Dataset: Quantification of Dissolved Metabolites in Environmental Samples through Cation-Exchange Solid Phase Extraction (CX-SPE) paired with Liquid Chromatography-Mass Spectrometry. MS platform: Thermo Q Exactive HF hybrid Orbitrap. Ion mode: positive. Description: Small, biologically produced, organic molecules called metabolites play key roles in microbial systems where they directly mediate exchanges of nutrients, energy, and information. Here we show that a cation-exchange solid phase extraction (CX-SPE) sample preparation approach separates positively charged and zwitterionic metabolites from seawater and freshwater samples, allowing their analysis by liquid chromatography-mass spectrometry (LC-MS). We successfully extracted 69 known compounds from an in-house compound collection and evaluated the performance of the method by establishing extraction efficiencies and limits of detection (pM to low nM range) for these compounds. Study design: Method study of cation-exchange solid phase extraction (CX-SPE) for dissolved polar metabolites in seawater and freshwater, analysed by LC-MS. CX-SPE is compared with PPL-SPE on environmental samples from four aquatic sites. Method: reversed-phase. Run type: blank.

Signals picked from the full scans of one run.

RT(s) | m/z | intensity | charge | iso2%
552 | 94.547 | 8.3e4 | - | -
552 | 334.234 | 6.5e4 | - | -
552 | 468.202 | 6.0e4 | - | -
552 | 372.160 | 5.7e4 | - | -
552 | 255.586 | 5.2e4 | - | -
552 | 288.254 | 5.1e4 | - | -
552 | 332.136 | 6.6e4 | - | -
553 | 152.036 | 8.2e4 | - | -
553 | 95.050 | 2.9e5 | - | -
553 | 215.980 | 5.3e4 | - | -
554 | 102.092 | 1.4e5 | - | -
555 | 188.564 | 3.3e5 | - | -
555 | 111.021 | 3.2e5 | - | -
555 | 437.044 | 6.9e4 | - | -
555 | 333.206 | 6.6e4 | - | -
556 | 460.270 | 6.6e4 | 1 | -
556 | 415.212 | 8.9e4 | - | -
557 | 94.546 | 1.4e5 | - | -
557 | 460.195 | 1.8e5 | 1 | -
557 | 101.980 | 7.9e4 | - | -
557 | 199.988 | 1.9e5 | - | -
557 | 102.092 | 1.5e5 | - | -
557 | 102.041 | 9.0e4 | - | -
559 | 222.981 | 5.1e4 | - | -
559 | 111.021 | 3.7e5 | - | -
559 | 95.050 | 2.7e5 | - | -
559 | 254.248 | 6.6e4 | - | -
559 | 361.144 | 5.7e4 | - | -
560 | 274.036 | 7.5e4 | - | -
560 | 181.014 | 5.8e4 | - | -
560 | 188.564 | 3.5e5 | - | -
561 | 304.191 | 2.3e5 | 1 | -
561 | 498.176 | 1.3e5 | 1 | -
561 | 109.042 | 7.4e4 | - | -
562 | 418.238 | 6.9e4 | - | -
562 | 95.050 | 3.0e5 | - | -
562 | 94.546 | 1.3e5 | - | -
562 | 214.253 | 6.5e4 | - | -
562 | 243.196 | 5.9e4 | - | -
562 | 253.123 | 8.3e4 | - | -
563 | 197.096 | 7.4e4 | - | -
563 | 209.077 | 1.3e5 | - | -
564 | 376.249 | 6.9e4 | - | -
564 | 143.011 | 3.4e5 | - | -
564 | 188.564 | 3.3e5 | - | -
564 | 265.122 | 1.5e5 | - | -
564 | 283.133 | 2.2e5 | 1 | -
564 | 237.128 | 5.1e4 | - | -
565 | 331.191 | 6.4e4 | - | -
565 | 288.254 | 2.8e5 | 1 | -
565 | 384.053 | 6.1e4 | - | -
566 | 101.980 | 8.2e4 | - | -
566 | 336.254 | 6.8e4 | - | -
566 | 392.243 | 3.5e5 | 1 | -
566 | 278.248 | 3.0e5 | 1 | -
566 | 301.180 | 2.3e5 | 1 | -
566 | 472.213 | 1.3e5 | 1 | -
567 | 437.175 | 1.2e5 | 1 | -
567 | 375.217 | 5.1e4 | - | -
568 | 488.226 | 3.8e5 | 1 | -
568 | 299.164 | 5.5e4 | - | -
568 | 188.564 | 2.9e5 | - | -
568 | 181.014 | 5.1e4 | - | -
569 | 436.270 | 1.5e5 | 1 | -
569 | 410.052 | 1.2e5 | - | -
569 | 447.199 | 9.8e4 | 1 | -
569 | 410.160 | 7.9e4 | - | -
570 | 265.180 | 1.1e5 | - | -
570 | 332.041 | 6.4e4 | - | -
570 | 480.296 | 7.9e4 | - | -
571 | 101.768 | 5.2e4 | - | -
571 | 524.323 | 7.7e4 | 1 | -
572 | 102.092 | 1.4e5 | - | -
572 | 181.014 | 5.4e4 | - | -
572 | 211.169 | 5.4e4 | - | -
572 | 188.564 | 3.0e5 | - | -
572 | 315.196 | 1.9e5 | - | -
572 | 111.021 | 3.5e5 | - | -
572 | 430.202 | 2.6e5 | - | -
572 | 223.064 | 2.3e5 | - | -
572 | 267.091 | 1.8e5 | 2 | -
572 | 297.083 | 1.2e5 | - | -
572 | 337.075 | 8.3e4 | - | -
573 | 214.253 | 1.0e5 | - | -
573 | 197.537 | 6.8e4 | - | -
573 | 568.349 | 8.9e4 | - | -
573 | 486.266 | 6.4e4 | - | -
573 | 514.317 | 3.7e5 | 1 | -
573 | 268.110 | 2.1e5 | 2 | -
573 | 247.596 | 2.1e5 | - | -
573 | 119.086 | 1.8e5 | - | -
573 | 281.139 | 1.4e5 | - | -
573 | 453.168 | 1.1e5 | 1 | -
573 | 431.205 | 9.2e4 | - | -
573 | 135.081 | 8.2e4 | - | -
573 | 612.375 | 8.2e4 | - | -
573 | 488.099 | 6.8e4 | - | -
573 | 218.050 | 6.8e4 | - | -
574 | 102.092 | 1.3e5 | - | -
574 | 499.165 | 5.2e4 | - | -
574 | 102.041 | 9.5e4 | - | -
575 | 440.171 | 1.1e5 | - | -
575 | 303.196 | 1.0e5 | - | -
575 | 656.401 | 7.5e4 | - | -
575 | 215.090 | 1.5e5 | - | -
575 | 301.216 | 6.1e4 | - | -
575 | 251.164 | 1.0e5 | - | -
575 | 258.280 | 5.6e4 | - | -
576 | 95.044 | 2.0e5 | - | -
576 | 288.290 | 5.5e4 | - | -
576 | 277.216 | 1.0e5 | - | -
576 | 380.186 | 6.4e4 | - | -
577 | 188.564 | 3.2e5 | - | -
577 | 352.155 | 1.2e5 | 1 | -
577 | 219.113 | 1.6e5 | - | -
577 | 94.546 | 1.4e5 | - | -
577 | 181.014 | 5.7e4 | - | -
578 | 102.092 | 1.4e5 | - | -
578 | 562.287 | 8.0e4 | 1 | -
578 | 534.255 | 2.6e5 | 1 | -
578 | 297.073 | 2.0e5 | 1 | -
578 | 517.229 | 1.1e5 | - | -
578 | 539.211 | 1.1e5 | - | -
578 | 278.091 | 5.6e4 | - | -
578 | 322.274 | 6.5e4 | - | -
579 | 327.159 | 1.5e5 | 1 | -
579 | 102.027 | 9.0e4 | - | -
579 | 329.215 | 8.2e4 | - | -
580 | 317.211 | 3.3e5 | 1 | -
580 | 468.166 | 9.0e4 | - | -
580 | 488.207 | 8.1e4 | - | -
580 | 359.128 | 8.0e4 | 1 | -
581 | 488.099 | 8.4e4 | - | -
581 | 404.265 | 1.4e5 | 1 | -
581 | 275.164 | 7.8e4 | - | -
581 | 295.227 | 7.7e4 | - | -
581 | 222.981 | 5.3e4 | - | -
581 | 256.227 | 1.1e5 | - | -
582 | 355.238 | 3.3e5 | 1 | -
582 | 281.248 | 1.4e5 | 1 | -
582 | 102.092 | 1.3e5 | - | -
582 | 102.041 | 1.1e5 | - | -
582 | 188.558 | 5.1e4 | - | -
582 | 219.138 | 1.6e5 | - | -
582 | 215.082 | 1.2e5 | - | -
582 | 181.014 | 5.4e4 | - | -
582 | 486.187 | 5.2e4 | - | -
582 | 334.295 | 5.2e4 | - | -
582 | 299.258 | 1.4e5 | - | -
582 | 313.235 | 1.3e5 | - | -
583 | 291.253 | 2.2e5 | 1 | -
583 | 336.311 | 9.8e4 | - | -
583 | 151.097 | 6.7e4 | - | -
583 | 332.149 | 2.3e5 | 1 | -
583 | 315.123 | 1.9e5 | 1 | -
583 | 279.207 | 3.5e5 | 1 | -
583 | 360.181 | 2.7e5 | 1 | -
583 | 165.070 | 7.2e4 | - | -
584 | 347.128 | 7.9e4 | - | -
584 | 102.028 | 1.0e5 | - | -
584 | 410.160 | 8.1e4 | - | -
584 | 267.091 | 7.9e4 | - | -
584 | 433.184 | 7.2e4 | - | -
584 | 430.202 | 2.3e5 | 1 | -
584 | 371.327 | 5.9e4 | - | -
584 | 169.017 | 5.7e4 | - | -
585 | 335.279 | 3.3e5 | 1 | -
585 | 357.261 | 1.3e5 | 1 | -
585 | 230.248 | 1.0e5 | - | -
585 | 380.337 | 8.5e4 | - | -
585 | 437.175 | 7.9e4 | 1 | -
585 | 101.768 | 5.8e4 | - | -
585 | 102.302 | 5.3e4 | - | -
585 | 239.623 | 2.0e5 | 2 | -
585 | 472.213 | 6.3e4 | - | -
585 | 102.092 | 1.4e5 | - | -
586 | 379.306 | 1.7e5 | 1 | -
586 | 297.243 | 1.9e5 | - | -
586 | 218.130 | 1.2e5 | - | -
586 | 424.364 | 5.2e4 | - | -
586 | 332.280 | 2.6e5 | 1 | -
586 | 95.050 | 2.4e5 | - | -
586 | 279.232 | 1.9e5 | 1 | -
586 | 315.253 | 1.8e5 | - | -
586 | 401.288 | 1.6e5 | 1 | -
586 | 356.280 | 1.0e5 | - | -
586 | 337.235 | 7.5e4 | - | -
587 | 331.230 | 3.2e5 | - | -
587 | 106.029 | 1.1e5 | - | -
587 | 410.052 | 5.9e4 | - | -
588 | 291.253 | 8.7e4 | - | -
588 | 95.050 | 2.4e5 | - | -
588 | 299.034 | 9.4e4 | - | -
588 | 445.314 | 8.1e4 | - | -
588 | 332.234 | 7.0e4 | - | -
588 | 265.217 | 5.9e4 | - | -
588 | 484.385 | 1.6e5 | 1 | -
588 | 102.092 | 1.3e5 | - | -
589 | 239.107 | 3.5e5 | 1 | -
589 | 299.258 | 1.8e5 | - | -
589 | 219.138 | 1.3e5 | - | -
589 | 281.248 | 7.8e4 | - | -
589 | 528.411 | 8.8e4 | - | -
589 | 303.232 | 8.4e4 | - | -
590 | 167.549 | 1.2e5 | - | -
590 | 572.438 | 6.7e4 | - | -
590 | 124.041 | 1.3e5 | - | -
591 | 267.172 | 7.9e4 | - | -
591 | 102.092 | 1.3e5 | - | -
592 | 263.107 | 1.2e5 | - | -
592 | 352.155 | 7.8e4 | - | -
593 | 200.201 | 1.5e5 | - | -
593 | 470.233 | 8.3e4 | 1 | -
594 | 442.202 | 2.1e5 | 1 | -
594 | 313.180 | 1.4e5 | - | -
594 | 94.547 | 8.1e4 | - | -
594 | 122.539 | 5.6e4 | - | -
594 | 102.028 | 1.1e5 | - | -
594 | 218.130 | 7.5e4 | - | -
594 | 215.082 | 7.1e4 | - | -
594 | 273.091 | 7.0e4 | - | -
594 | 374.254 | 5.5e4 | - | -
595 | 461.215 | 8.0e4 | - | -
595 | 502.242 | 2.8e5 | 1 | -
595 | 372.096 | 1.2e5 | - | -
595 | 468.166 | 7.2e4 | - | -
596 | 430.202 | 2.8e5 | 1 | -
596 | 102.092 | 1.4e5 | - | -
596 | 267.091 | 9.1e4 | 2 | -
597 | 239.623 | 8.8e4 | 2 | -
597 | 246.578 | 5.7e4 | - | -
597 | 188.564 | 3.0e5 | - | -
597 | 315.253 | 1.5e5 | 1 | -
597 | 373.089 | 5.9e4 | - | -
597 | 102.088 | 5.3e4 | - | -
597 | 101.980 | 7.1e4 | - | -
598 | 274.036 | 3.5e5 | 1 | -
598 | 167.994 | 1.7e5 | - | -
598 | 102.041 | 1.2e5 | - | -
598 | 122.556 | 5.9e4 | - | -
598 | 102.028 | 1.0e5 | - | -
598 | 122.539 | 5.1e4 | - | -
599 | 437.175 | 6.1e4 | - | -
599 | 334.238 | 5.2e4 | - | -
599 | 302.306 | 2.1e5 | - | -
600 | 102.092 | 1.4e5 | - | -
600 | 184.003 | 1.2e5 | - | -
600 | 440.176 | 1.1e5 | 1 | -
600 | 218.102 | 1.5e5 | 2 | -
600 | 259.128 | 7.7e4 | - | -
600 | 458.197 | 2.1e5 | 1 | -
601 | 166.065 | 1.5e5 | - | -
601 | 181.014 | 5.1e4 | - | -
602 | 124.041 | 1.3e5 | - | -
602 | 380.150 | 1.4e5 | 1 | -
602 | 408.181 | 9.2e4 | - | -
602 | 181.014 | 5.5e4 | - | -
602 | 276.913 | 1.4e5 | - | -
602 | 162.985 | 8.2e4 | - | -
603 | 536.244 | 5.7e4 | - | -
603 | 188.564 | 2.9e5 | - | -
604 | 124.041 | 1.2e5 | - | -
604 | 313.228 | 5.6e4 | - | -
605 | 285.112 | 2.7e5 | 1 | -
605 | 307.106 | 5.6e4 | - | -
606 | 319.227 | 1.9e5 | 1 | -
606 | 336.253 | 7.9e4 | - | -
606 | 303.232 | 7.0e4 | - | -
606 | 255.232 | 1.1e5 | - | -
607 | 447.199 | 8.0e4 | - | -
607 | 298.253 | 5.8e4 | - | -
607 | 181.014 | 5.6e4 | - | -
607 | 188.564 | 2.8e5 | - | -
608 | 325.238 | 8.4e4 | - | -
608 | 347.215 | 2.7e5 | 1 | -
608 | 95.050 | 2.1e5 | - | -
608 | 181.014 | 5.1e4 | - | -
609 | 279.232 | 8.8e4 | - | -
609 | 102.027 | 1.1e5 | - | -
609 | 222.982 | 5.4e4 | - | -
609 | 258.279 | 2.1e5 | 1 | -
610 | 95.050 | 2.2e5 | - | -
610 | 102.092 | 1.4e5 | - | -
610 | 124.041 | 1.1e5 | - | -
612 | 94.546 | 1.4e5 | - | -
612 | 102.302 | 5.6e4 | - | -
612 | 319.227 | 3.9e5 | 1 | -
612 | 458.197 | 1.4e5 | - | -
612 | 536.244 | 7.8e4 | - | -
612 | 259.169 | 7.7e4 | - | -
612 | 240.631 | 5.7e4 | - | -
613 | 221.117 | 1.5e5 | - | -
613 | 147.044 | 7.7e4 | - | -
613 | 219.607 | 6.6e4 | - | -
613 | 500.208 | 6.1e4 | - | -
613 | 165.055 | 5.6e4 | - | -
613 | 240.120 | 6.4e4 | - | -
614 | 188.564 | 2.9e5 | - | -
615 | 102.092 | 1.3e5 | - | -
615 | 91.030 | 1.3e5 | - | -
615 | 207.175 | 6.6e4 | - | -
615 | 442.202 | 1.6e5 | 1 | -
615 | 313.228 | 7.4e4 | - | -
615 | 620.292 | 6.7e4 | - | -
615 | 399.251 | 2.7e5 | 1 | -
615 | 273.091 | 6.4e4 | - | -
616 | 318.301 | 1.5e5 | 1 | -
616 | 470.233 | 5.2e4 | - | -
617 | 148.025 | 1.6e5 | - | -
617 | 319.041 | 7.9e4 | - | -
617 | 322.296 | 2.1e5 | 1 | -
617 | 305.269 | 1.6e5 | 1 | -
617 | 327.251 | 8.4e4 | - | -
617 | 358.980 | 1.0e5 | - | -
618 | 309.206 | 1.0e5 | - | -
618 | 261.243 | 7.8e4 | - | -
618 | 102.092 | 1.6e5 | - | -
618 | 94.547 | 1.3e5 | - | -
618 | 365.136 | 1.3e5 | 1 | -
618 | 360.181 | 6.5e4 | - | -
619 | 163.076 | 1.9e5 | - | -
619 | 388.212 | 1.0e5 | - | -
619 | 343.154 | 1.0e5 | - | -
619 | 181.014 | 6.2e4 | - | -
619 | 380.150 | 8.7e4 | - | -
619 | 102.041 | 1.1e5 | - | -
620 | 312.254 | 7.6e4 | - | -
620 | 129.555 | 6.5e4 | - | -
620 | 293.175 | 1.6e5 | 1 | -
620 | 101.980 | 6.8e4 | - | -
620 | 102.092 | 1.5e5 | - | -
620 | 356.280 | 1.2e5 | 1 | -
620 | 275.201 | 9.7e4 | - | -
621 | 470.197 | 9.7e4 | - | -
621 | 470.233 | 5.1e4 | - | -
622 | 95.050 | 2.1e5 | - | -
622 | 442.202 | 1.4e5 | 1 | -
622 | 251.201 | 5.8e4 | - | -
622 | 430.244 | 1.1e5 | - | -
622 | 271.227 | 3.8e5 | 1 | -
622 | 188.564 | 2.7e5 | - | -
623 | 362.306 | 5.6e4 | - | -
623 | 181.015 | 7.0e4 | - | -
624 | 219.175 | 2.5e5 | - | -
624 | 124.041 | 1.3e5 | - | -
624 | 309.908 | 7.3e4 | - | -
624 | 300.290 | 6.8e4 | - | -
625 | 294.207 | 5.5e4 | - | -
625 | 255.232 | 5.2e4 | - | -
625 | 122.556 | 5.8e4 | - | -
626 | 249.185 | 3.1e5 | 1 | -
626 | 95.050 | 2.2e5 | - | -
626 | 94.546 | 1.5e5 | - | -
626 | 380.078 | 1.1e5 | - | -
626 | 376.212 | 5.3e4 | - | -
626 | 293.212 | 1.8e5 | 1 | -
626 | 102.092 | 1.4e5 | - | -
627 | 564.239 | 5.9e4 | 1 | -
627 | 219.115 | 9.1e4 | - | -
628 | 502.242 | 3.0e5 | 1 | -
628 | 188.564 | 2.9e5 | - | -
628 | 102.092 | 1.4e5 | - | -
628 | 402.250 | 9.0e4 | - | -
628 | 461.215 | 7.7e4 | - | -
628 | 253.216 | 5.7e4 | - | -
628 | 103.032 | 2.8e5 | - | -
628 | 101.768 | 5.8e4 | - | -
629 | 181.014 | 5.2e4 | - | -
630 | 141.014 | 1.0e5 | - | -
630 | 222.980 | 6.2e4 | - | -
630 | 327.253 | 2.8e5 | 1 | -
630 | 347.212 | 1.6e5 | 1 | -
630 | 437.175 | 6.7e4 | - | -
630 | 548.244 | 5.1e4 | - | -
630 | 500.208 | 5.8e4 | - | -
631 | 600.469 | 8.2e4 | 1 | -
631 | 102.302 | 5.3e4 | - | -
631 | 556.443 | 2.5e5 | 1 | -
631 | 102.027 | 9.1e4 | - | -
631 | 233.136 | 7.4e4 | - | -
631 | 362.290 | 6.2e4 | - | -
632 | 299.258 | 7.6e4 | - | -
632 | 101.980 | 7.3e4 | - | -
632 | 438.084 | 5.8e4 | - | -
632 | 94.546 | 1.5e5 | - | -
632 | 372.136 | 1.3e5 | - | -
632 | 162.547 | 1.0e5 | - | -
632 | 332.965 | 5.6e4 | - | -
633 | 116.015 | 1.5e5 | - | -
633 | 429.319 | 1.2e5 | - | -
633 | 102.041 | 1.1e5 | - | -
633 | 473.346 | 8.5e4 | - | -
633 | 407.337 | 6.1e4 | - | -
633 | 437.215 | 1.5e5 | 1 | -
633 | 102.092 | 1.3e5 | - | -
633 | 281.248 | 9.1e4 | - | -
633 | 380.338 | 3.8e5 | 1 | -
633 | 336.311 | 1.6e5 | 1 | -
633 | 311.165 | 1.1e5 | - | -
633 | 460.291 | 5.9e4 | - | -
